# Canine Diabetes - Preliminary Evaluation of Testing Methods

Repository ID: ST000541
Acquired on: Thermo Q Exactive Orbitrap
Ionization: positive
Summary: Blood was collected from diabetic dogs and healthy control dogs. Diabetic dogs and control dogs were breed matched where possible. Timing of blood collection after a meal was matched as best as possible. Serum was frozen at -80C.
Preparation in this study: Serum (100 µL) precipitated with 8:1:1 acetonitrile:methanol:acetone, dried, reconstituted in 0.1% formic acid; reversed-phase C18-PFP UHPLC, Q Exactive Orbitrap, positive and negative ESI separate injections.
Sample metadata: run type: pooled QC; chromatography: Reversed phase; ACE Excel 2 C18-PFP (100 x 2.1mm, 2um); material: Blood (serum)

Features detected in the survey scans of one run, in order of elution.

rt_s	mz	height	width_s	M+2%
511	127.5259	5.0e5	2	-
511	197.0077	4.7e5	2	-
511	170.0339	4.5e5	2	-
511	140.0542	3.5e5	2	-
511	213.0177	3.0e5	2	-
511	313.0708	2.3e5	2	-
511	236.1486	6.7e5	2	4
511	217.5516	3.7e5	1	-
511	149.5514	1.3e6	2	-
511	143.0700	6.0e5	2	-
511	158.5567	8.2e5	2	-
511	283.1144	4.6e5	2	-
512	79.0178	3.5e5	4	-
512	89.5066	1.2e6	3	-
512	82.0221	6.2e5	3	-
513	148.5533	1.8e6	2	-
513	214.5826	8.0e5	2	-
513	140.0630	2.9e5	2	-
513	159.5596	2.7e5	2	-
513	145.5621	2.3e5	2	-
513	194.0695	1.5e6	2	-
513	254.0691	9.2e5	2	-
513	127.5384	6.9e5	2	-
513	129.0908	5.0e5	2	-
513	111.0802	4.6e5	2	-
513	387.1315	4.2e5	2	-
514	136.5437	9.4e5	2	-
514	270.0415	5.6e5	2	9
514	139.0751	4.1e5	2	-
514	169.0855	1.4e6	2	-
514	191.0674	4.0e5	2	-
514	280.1535	1.4e6	1	-
514	89.5066	1.2e6	1	-
515	79.0178	3.4e5	3	-
515	216.1225	2.3e5	2	-
515	89.5066	1.2e6	1	-
515	181.0854	3.8e5	2	-
515	82.0221	5.9e5	3	-
515	102.0065	2.5e5	3	-
516	213.1115	1.1e6	3	-
516	230.1381	6.2e5	3	-
516	258.1692	1.0e6	3	-
516	404.5551	3.4e5	3	-
516	79.0178	3.6e5	2	-
517	241.1039	1.6e6	2	2
517	89.5066	1.2e6	1	-
517	158.5567	4.6e5	2	-
517	143.0700	4.5e5	2	-
517	236.1486	2.8e5	2	-
517	149.5514	8.4e5	2	-
517	279.1696	3.1e5	2	-
517	125.0595	2.3e5	2	-
517	70.0124	1.1e6	46	-
517	138.0547	1.0e6	2	-
517	120.0442	8.5e5	2	-
518	83.5168	2.6e5	3	-
518	363.2367	2.7e5	2	-
519	89.5066	1.3e6	2	-
519	88.0756	2.4e5	5	-
519	271.1145	4.8e5	2	-
519	102.0067	2.8e5	4	-
519	79.0178	3.6e5	4	-
520	193.0831	1.9e6	2	-
520	146.0541	8.1e5	2	-
520	153.0907	5.7e5	3	-
520	102.0611	2.8e5	20	-
520	216.1588	7.1e5	2	-
520	329.1560	2.7e5	2	-
521	189.0646	1.7e6	2	-
521	143.1064	1.3e6	2	-
521	125.0959	5.9e5	2	-
521	212.1400	4.9e5	2	-
521	164.5583	3.8e5	2	-
521	152.5699	2.8e5	2	-
521	140.0543	2.4e5	3	-
521	139.0516	1.0e6	2	-
521	306.1901	2.5e5	3	-
521	227.1271	2.8e5	2	-
521	267.1197	2.4e5	2	-
521	309.0206	1.7e6	4	-
521	232.9849	3.4e5	5	-
522	131.5332	2.7e5	11	-
522	278.1590	2.6e5	3	-
522	324.9930	2.6e5	4	-
522	350.0472	5.9e5	4	6
522	363.2366	7.3e5	3	-
522	385.2187	3.5e5	3	-
522	221.6086	2.8e5	3	-
522	183.1011	7.7e5	2	-
523	161.0594	6.4e5	2	-
523	218.1382	5.3e5	2	-
523	232.1537	4.2e5	2	-
523	165.0907	3.6e5	2	-
523	243.1220	3.3e5	2	-
523	119.0854	3.0e5	2	-
523	283.1144	4.5e5	2	-
523	137.0959	4.2e5	3	-
523	89.5066	1.2e6	3	-
523	147.0620	2.5e5	2	-
524	169.0856	3.5e5	5	-
524	116.0705	3.4e5	3	-
525	459.2553	2.5e5	3	-
525	236.1485	7.5e5	2	-
525	172.0609	4.5e5	2	-
525	79.0177	3.9e5	1	-
525	141.5626	3.5e5	2	-
525	87.0440	1.1e6	2	-
525	150.0529	4.4e5	2	-
525	146.1173	4.1e5	2	-
525	347.1526	2.5e5	2	-
525	298.0953	1.1e6	2	-
525	475.1841	1.1e6	1	5
525	314.0674	8.7e5	2	19
525	481.2011	6.6e5	1	-
525	263.0858	5.3e5	2	-
525	190.5778	4.7e5	2	-
525	162.0759	4.2e5	2	-
525	212.0225	3.3e5	2	-
525	313.0592	2.9e5	2	-
526	155.1063	1.3e6	2	-
526	89.0597	5.0e5	3	-
526	210.1008	3.1e5	2	-
526	142.1224	2.4e5	3	-
526	180.1590	1.8e6	3	-
526	107.0701	1.5e6	3	-
526	208.0962	9.1e5	2	-
526	79.0178	3.5e5	2	-
526	213.1590	2.5e5	2	-
527	142.0698	9.4e5	3	-
527	208.1902	3.1e5	3	-
528	89.5066	1.3e6	3	-
528	82.0221	5.6e5	4	-
528	267.1196	3.3e5	2	-
528	146.0597	2.3e5	2	-
528	319.1278	2.8e5	2	-
529	147.0620	2.7e5	2	-
529	155.1063	1.2e6	2	-
529	139.0176	7.8e5	148	-
529	153.0907	7.7e5	2	-
529	158.5699	2.8e5	2	-
529	89.5066	1.3e6	3	-
529	329.1560	3.5e5	2	-
530	180.0490	1.2e6	2	-
530	92.5222	5.1e5	26	-
530	79.0178	3.6e5	6	-
530	159.5356	2.7e5	2	-
530	168.5410	2.5e5	2	-
530	102.0064	2.9e5	12	-
530	83.5168	2.5e5	2	-
530	235.0934	6.3e5	2	-
531	139.0751	6.2e5	3	-
532	253.1039	5.0e5	3	-
532	179.0633	3.0e5	3	-
532	231.1221	2.8e5	2	-
532	89.5066	1.3e6	4	-
533	82.0220	6.0e5	1	-
533	111.5367	4.5e5	95	-
533	283.0068	7.6e5	2	94
533	245.1377	2.8e5	2	-
533	452.7366	2.9e5	3	-
533	216.1588	2.7e5	2	-
533	83.5168	2.7e5	3	-
533	264.1950	2.6e5	2	-
534	238.1073	3.4e5	2	-
534	79.0178	3.1e5	1	-
534	239.0882	1.8e6	3	-
534	217.1064	6.1e5	3	-
535	94.0450	1.6e6	94	-
535	271.1144	4.9e5	3	-
535	238.0975	2.3e5	2	-
535	155.1063	5.7e5	4	-
536	89.5066	1.4e6	2	-
536	109.0223	6.5e5	47	-
536	97.5144	3.4e5	47	-
536	137.0958	2.9e5	2	-
536	253.1766	2.6e5	2	-
536	285.1301	4.7e5	2	-
536	280.1746	3.1e5	2	-
536	309.2261	2.5e5	4	-
536	304.2109	7.1e5	2	-
536	167.1062	4.5e5	3	6
536	83.5168	2.4e5	3	-
537	89.5066	1.5e6	1	-
537	196.0600	9.7e5	2	-
537	190.0833	7.9e5	2	-
537	185.1280	4.7e5	2	-
537	103.0314	4.2e5	47	-
537	158.5335	4.0e5	2	-
537	168.1016	2.8e5	2	-
537	121.0282	2.8e5	2	-
537	331.2081	2.5e5	5	-
537	213.1590	2.4e5	2	-
537	201.1116	3.4e5	5	-
537	129.1271	1.3e6	2	-
537	82.0221	6.2e5	6	-
537	111.1165	2.6e5	2	-
538	153.0543	5.2e5	3	-
538	154.0517	3.9e5	2	-
538	89.5066	1.4e6	3	-
538	260.1848	1.2e6	2	-
538	104.0300	1.5e6	47	-
538	229.1425	3.5e5	3	-
538	95.0438	2.6e5	26	-
539	74.0600	4.8e5	24	-
539	79.0177	3.2e5	1	-
539	102.0608	3.1e5	16	-
540	82.0220	6.1e5	2	-
540	181.0854	2.6e5	2	-
540	363.2366	2.6e5	4	-
540	167.0593	2.6e5	2	-
540	213.1115	1.8e6	2	-
540	258.1693	1.8e6	2	-
540	291.1794	1.6e6	2	2
540	230.1380	1.6e6	2	-
540	244.1537	4.2e5	2	-
540	221.6086	3.9e5	5	-
540	255.1582	3.6e5	2	-
540	151.0750	1.9e6	2	-
540	123.0802	1.2e6	2	-
540	173.1168	9.3e5	2	-
540	206.0933	6.0e5	2	-
541	141.0907	6.2e5	3	-
541	207.1585	4.9e5	3	-
541	304.2109	3.0e5	2	-
541	224.1849	2.7e5	3	-
541	89.5066	1.2e6	1	-
541	139.1115	1.2e6	2	-
541	148.0697	4.8e5	2	-
541	154.0516	3.9e5	2	-
541	103.0365	2.4e5	26	-
541	159.5777	2.4e5	2	-
542	185.0229	4.0e5	124	-
542	110.5217	9.2e5	47	-
542	123.0487	7.3e5	47	-
542	329.1560	3.1e5	3	-
543	158.5699	3.1e5	2	-
543	147.0619	3.1e5	4	-
543	102.0065	2.9e5	4	-
543	138.0568	2.8e5	2	-
543	155.1063	1.6e6	2	-
543	89.5066	1.3e6	5	-
543	137.0958	8.4e5	2	-
543	345.2261	3.6e5	2	-
543	109.5214	4.0e5	47	-
544	265.1039	9.6e5	2	-
544	243.1220	2.8e5	2	-
544	202.1222	7.1e5	3	-
544	82.0221	6.0e5	8	-
544	99.0138	2.8e5	14	-
544	109.0416	2.5e5	26	-
545	139.1114	1.1e6	2	-
545	153.0907	3.8e5	3	-
545	159.5777	3.0e5	2	-
545	148.0697	2.8e5	2	-
546	156.5592	1.0e6	2	-
546	157.0856	4.0e5	4	-
546	165.5645	3.9e5	2	-
546	271.1646	2.8e5	3	-
546	173.1168	9.3e5	2	-
546	147.0619	2.8e5	2	-
547	183.1011	1.8e6	2	-
547	246.1692	9.1e5	2	-
547	89.5066	1.3e6	1	-
547	181.5725	4.9e5	2	-
547	119.0854	4.8e5	2	-
547	165.0907	2.3e5	2	-
547	137.0958	7.9e5	2	-
547	102.5322	6.6e5	47	-
547	273.1688	3.9e5	2	-
547	169.0454	2.8e5	2	-
547	140.5460	2.7e5	2	-
547	191.1062	2.9e5	2	-
547	90.5067	2.5e5	3	-
547	88.0756	2.6e5	47	-
548	329.1561	2.9e5	3	-
548	138.5544	3.8e5	2	-
548	148.0516	3.3e5	2	-
548	111.5218	2.7e5	45	-
549	89.5066	1.3e6	2	-
549	112.0177	1.1e6	48	-
549	270.1689	3.4e5	3	-
549	265.1037	3.0e5	2	-
550	277.0929	1.2e6	1	-
550	528.2787	2.5e5	2	-
550	237.1013	5.4e5	2	-
550	178.0761	3.3e5	2	-
550	243.1222	2.4e5	2	-
550	157.0610	6.2e5	2	-
550	167.1063	2.7e5	7	-
550	111.5406	8.9e5	3	-
550	197.1167	8.8e5	2	-
550	79.0177	3.8e5	3	-
551	101.0597	1.4e6	2	-
551	503.2153	9.2e5	2	8
551	312.1107	7.4e5	2	-
551	328.0831	6.5e5	2	27
551	278.1952	4.5e5	2	-
551	317.0896	4.1e5	2	-
551	185.0585	3.4e5	2	-
551	83.0491	2.7e5	2	-
551	242.1378	1.1e6	3	-
551	509.2319	8.2e5	2	-
551	148.5704	5.8e5	2	-
551	164.5455	5.2e5	2	-
551	169.0839	4.9e5	2	-
551	179.0689	4.3e5	2	-
551	82.0221	4.3e5	2	-
551	105.0908	4.2e5	2	-
551	225.1115	3.7e5	4	-
551	327.0746	2.8e5	2	-
551	247.0934	7.3e5	5	-
551	155.1062	4.9e5	3	-
551	79.0177	4.0e5	1	-
551	271.0941	2.7e5	3	-
551	247.1070	4.5e5	2	-
552	459.1889	5.2e5	2	-
552	148.0688	2.8e5	3	-
552	277.1020	6.4e5	2	-
552	230.1379	6.4e5	2	-
552	465.2062	6.1e5	1	-
552	202.1432	5.6e5	2	-
552	139.1115	1.6e6	2	-
552	235.0933	1.5e6	2	-
552	147.0707	6.7e5	4	-
552	157.0558	5.4e5	4	-
552	166.5675	4.9e5	4	-
552	175.1324	4.1e5	2	-
552	198.1482	3.2e5	2	-
552	156.0625	3.1e5	4	-
552	352.1643	2.8e5	2	-
552	231.1220	8.0e5	2	-
553	302.6387	2.4e5	2	-
553	430.1268	7.1e5	2	-
553	399.1849	6.2e5	2	19
553	625.2490	4.4e5	3	-
553	97.1011	1.3e6	2	-
553	431.1348	1.3e6	2	17
553	107.0854	1.1e6	2	-
553	135.0802	1.0e6	2	-
553	443.1618	4.9e5	2	-
553	325.0833	3.8e5	3	61
553	211.0935	3.0e5	3	-
553	255.0571	3.0e5	2	-
553	227.0579	2.8e5	3	-
553	206.1381	2.3e5	2	-
554	302.1370	5.8e5	3	-
554	80.9478	5.4e5	2	-
554	89.5065	4.0e5	2	-
554	210.0813	2.5e5	3	-
554	141.0712	2.4e5	4	-
554	152.5567	3.6e5	3	-
554	70.0124	3.9e5	2	-
554	206.0806	1.8e6	2	-
554	134.5461	1.3e6	4	-
554	274.1020	2.6e5	4	-
554	143.5515	1.1e6	4	-
554	309.1112	3.7e5	4	-
554	283.0487	2.4e5	4	-
554	221.0590	2.4e5	4	-
555	268.0847	1.1e6	4	-
555	230.1380	5.5e5	2	-
555	163.5438	3.3e5	2	-
555	82.0220	5.3e5	2	-
555	177.0906	2.8e5	2	-
555	90.5067	2.7e5	2	-
555	167.0594	2.5e5	1	-
555	159.5777	8.3e5	2	-
555	148.0697	5.0e5	2	-
555	121.1011	3.0e5	2	-
556	102.0062	2.6e5	2	-
557	167.5751	5.3e5	2	-
557	137.0958	5.3e5	2	-
557	147.5637	5.0e5	2	-
557	195.0998	2.9e5	4	-
557	252.0899	2.6e5	2	-
557	253.1191	1.9e6	2	-
557	275.1010	1.6e6	2	-
557	82.0220	5.7e5	2	-
557	97.9913	4.7e5	88	-
557	298.1769	2.6e5	2	-
557	279.1194	2.6e5	4	-
558	145.0349	7.3e5	45	-
558	89.5066	1.4e6	4	-
558	70.0124	9.7e5	25	-
558	79.0177	2.8e5	1	-
558	97.5144	2.8e5	45	-
559	171.1487	1.8e6	3	-
559	183.0777	1.2e6	2	-
559	223.0934	2.6e5	2	-
559	91.0274	1.1e6	88	-
559	158.9609	5.4e5	72	-
559	173.0297	3.3e5	26	-
559	82.5370	3.8e5	6	-
560	171.9925	4.9e5	88	-
560	157.0855	9.5e5	2	-
560	101.0598	1.2e6	4	-
560	197.1166	9.0e5	2	-
560	208.1537	8.4e5	3	-
560	260.1848	5.0e5	2	-
560	179.1061	4.4e5	2	-
